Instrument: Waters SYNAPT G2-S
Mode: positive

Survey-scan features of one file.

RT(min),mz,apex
17.48,279.093,3.6e2
17.51,490.416,2.5e2
17.52,240.987,3.7e2
17.52,433.254,3.0e2
17.52,550.317,4.7e2
17.53,475.248,2.3e2
17.53,257.969,4.1e2
17.53,335.341,3.1e2
17.54,466.317,2.9e2
17.54,260.959,2.8e2
17.54,319.087,2.5e2
17.54,170.131,3.3e2
17.54,279.093,2.5e2
17.54,326.245,2.4e2
17.54,373.260,4.1e2
17.55,161.060,3.9e2
17.55,396.263,3.5e2
17.55,452.322,3.8e2
17.55,464.250,2.5e2
17.55,309.332,2.4e2
17.56,407.222,3.3e2
17.56,564.332,2.5e2
17.56,435.238,2.5e2
17.56,420.971,2.4e2
17.56,382.290,3.2e2
17.57,452.821,2.8e2
17.57,358.963,2.3e2
17.58,451.344,2.4e2
17.58,474.330,2.4e2
17.60,499.294,2.4e2
17.60,309.326,3.6e2
17.60,277.041,3.3e2
17.61,147.011,2.3e2
17.61,240.990,3.5e2
17.61,466.317,2.9e2
17.61,456.942,2.5e2
17.62,463.250,3.1e2
17.62,396.260,3.6e2
17.62,588.380,3.0e2
17.62,279.096,3.3e2
17.62,466.819,2.4e2
17.63,337.200,2.6e2
17.64,474.321,2.5e2
17.64,452.320,4.0e2
17.64,161.060,4.0e2
17.64,491.327,2.4e2
17.64,550.317,2.9e2
17.65,263.211,2.5e2
17.65,473.832,2.4e2
17.65,444.350,2.4e2
17.65,277.038,3.1e2
17.66,434.236,3.4e2
17.66,294.693,2.5e2
17.66,425.076,2.4e2
17.66,451.352,3.2e2
17.66,551.322,2.4e2
17.67,374.757,3.7e2
17.67,213.160,2.3e2
17.67,59.061,2.3e2
17.67,490.412,3.8e2
17.67,451.319,3.6e2
17.67,456.944,3.0e2
17.68,268.300,2.8e2
17.68,633.390,3.3e2
17.68,466.783,3.5e2
17.68,428.781,3.0e2
17.69,396.261,3.7e2
17.69,99.980,2.7e2
17.70,223.064,2.7e2
17.70,474.327,2.8e2
17.70,157.975,2.5e2
17.70,420.970,2.4e2
17.71,388.251,3.4e2
17.71,335.341,3.0e2
17.71,633.390,2.4e2
17.72,490.413,4.5e2
17.72,377.089,2.6e2
17.72,281.053,2.5e2
17.72,309.254,3.4e2
17.75,396.263,3.4e2
17.76,358.962,2.4e2
17.77,102.969,3.4e2
17.77,551.383,3.0e2
17.77,564.351,2.9e2
17.77,452.320,2.9e2
17.77,459.293,2.7e2
17.77,451.351,2.5e2
17.77,532.925,2.4e2
17.77,211.109,2.3e2
17.78,550.318,3.4e2
17.78,214.955,3.1e2
17.78,258.281,3.0e2
17.78,765.369,3.0e2
17.78,319.086,3.4e2
17.78,104.993,2.7e2
17.79,285.341,2.3e2
17.79,223.064,2.9e2
17.79,367.930,3.1e2
17.80,456.943,2.5e2
17.80,482.371,2.4e2
17.80,479.271,2.9e2
17.81,433.260,2.9e2
17.81,294.218,4.1e2
17.81,451.322,3.0e2
17.81,550.330,4.4e2
17.81,310.191,2.6e2
17.82,490.415,2.3e2
17.82,358.963,2.6e2
17.82,263.211,2.4e2
17.82,294.692,3.0e2
17.82,519.322,2.4e2
17.83,463.248,4.3e2
17.83,551.387,3.8e2
17.83,257.966,3.6e2
17.83,444.349,3.1e2
17.83,551.333,2.6e2
17.83,407.222,3.6e2
17.83,474.324,3.0e2
17.83,277.039,2.5e2
17.84,564.332,2.7e2
17.84,180.978,2.4e2
17.84,351.193,3.6e2
17.85,456.945,2.4e2
17.85,329.255,2.3e2
17.85,410.290,3.1e2
17.86,279.094,3.9e2
17.86,544.307,3.4e2
17.86,496.958,2.9e2
17.86,372.761,2.3e2
17.86,407.217,2.3e2
17.86,368.259,2.8e2
17.87,818.139,3.8e2
17.87,317.198,3.4e2
17.87,434.250,2.8e2
17.87,274.940,2.5e2
17.87,420.972,3.2e2
17.87,433.257,3.8e2
17.87,633.394,2.3e2
17.88,317.200,4.1e2
17.88,355.069,2.6e2
17.88,487.325,2.5e2
17.89,452.323,2.7e2
17.89,180.980,2.6e2
17.89,457.180,3.3e2
17.89,551.890,2.5e2
17.89,451.318,2.8e2
17.90,260.958,3.3e2
17.90,382.287,3.8e2
17.91,332.731,2.8e2
17.92,491.328,2.9e2
17.93,482.368,2.3e2
17.94,466.317,4.1e2
17.94,294.220,3.4e2
17.94,420.973,2.8e2
17.94,382.292,3.8e2
17.95,550.316,3.7e2
17.95,452.319,3.3e2
17.95,161.062,3.1e2
17.95,223.065,2.7e2
17.98,317.198,3.7e2
17.98,425.076,3.5e2
17.98,474.322,2.9e2
17.98,333.336,3.1e2
17.98,564.357,2.3e2
17.99,124.025,3.5e2
17.99,481.324,2.7e2
17.99,450.824,4.2e2
17.99,309.328,4.1e2
17.99,277.039,2.4e2
18.00,382.290,3.3e2
18.00,317.702,2.3e2
18.00,303.738,2.6e2
18.00,207.033,2.3e2
18.02,467.124,3.7e2
18.02,396.266,3.3e2
18.02,588.380,2.9e2
18.02,479.268,2.4e2
18.02,281.052,3.0e2
18.02,491.325,2.6e2
18.02,180.979,2.3e2
18.03,258.282,2.9e2
18.03,544.383,2.4e2
18.03,466.820,2.6e2
18.04,551.389,4.2e2
18.04,337.359,2.6e2
18.04,428.784,2.4e2
18.05,490.411,4.2e2
18.05,214.955,3.7e2
18.05,473.823,4.1e2
18.05,633.390,3.8e2
18.05,820.156,3.7e2
18.05,433.258,3.5e2
18.05,410.794,2.8e2
18.05,133.066,2.6e2
18.05,358.962,2.6e2
18.06,478.261,3.4e2
18.06,564.350,3.4e2
18.06,332.730,3.6e2
18.06,353.357,2.4e2
18.06,410.292,4.2e2
